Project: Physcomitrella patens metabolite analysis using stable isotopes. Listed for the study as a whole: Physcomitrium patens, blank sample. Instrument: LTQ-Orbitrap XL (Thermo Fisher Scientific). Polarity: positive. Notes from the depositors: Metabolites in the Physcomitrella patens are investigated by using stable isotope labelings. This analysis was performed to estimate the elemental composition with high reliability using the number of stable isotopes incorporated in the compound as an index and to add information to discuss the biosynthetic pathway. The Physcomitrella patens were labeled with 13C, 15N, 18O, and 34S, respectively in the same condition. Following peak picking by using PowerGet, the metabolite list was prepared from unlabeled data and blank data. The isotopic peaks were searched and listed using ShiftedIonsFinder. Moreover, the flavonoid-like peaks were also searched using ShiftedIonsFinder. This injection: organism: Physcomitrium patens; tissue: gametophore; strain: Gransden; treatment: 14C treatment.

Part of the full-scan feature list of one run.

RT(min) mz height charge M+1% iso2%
14.57 100.112 2.6e5 1 6 -
14.69 325.296 6.6e6 - - -
14.69 163.152 5.0e6 1 1 9
14.69 326.299 4.1e6 - - -
14.69 163.653 3.1e6 - - -
14.69 327.303 2.4e6 - - -
14.69 164.155 1.9e6 - - -
14.69 328.306 1.2e6 - - -
14.69 164.657 1.0e6 1 17 2
14.69 329.310 5.8e5 1 36 13
14.69 442.138 3.1e5 - - -
14.69 443.141 2.9e5 - - -
14.96 195.088 6.3e5 - - -
15.00 357.268 3.3e5 - - -
15.00 358.272 3.1e5 - - -
15.16 382.171 2.2e6 - - -
15.16 383.174 1.4e6 - - -
15.16 384.177 7.7e5 1 41 16
15.16 220.118 4.1e5 - - -
15.19 321.166 1.0e6 - - -
15.19 276.108 7.1e5 - - -
15.19 322.169 4.5e5 - - -
15.19 277.111 3.0e5 - - -
15.22 166.086 2.3e6 - - -
15.25 167.090 1.7e6 - - -
15.25 120.081 3.2e5 - - -
15.25 197.156 2.5e5 1 24 5
15.27 167.090 1.8e6 - - -
15.27 196.153 1.0e6 - - -
15.27 168.093 8.3e5 - - -
15.27 169.096 3.3e5 - - -
15.27 120.081 3.3e5 - - -
15.33 389.291 2.2e6 - - -
15.33 195.149 2.2e6 - - -
15.33 390.294 1.7e6 - - -
15.33 195.651 1.7e6 - - -
15.33 196.153 1.1e6 - - -
15.33 391.298 1.1e6 - - -
15.33 392.301 6.2e5 - - -
15.33 196.654 6.1e5 - - -
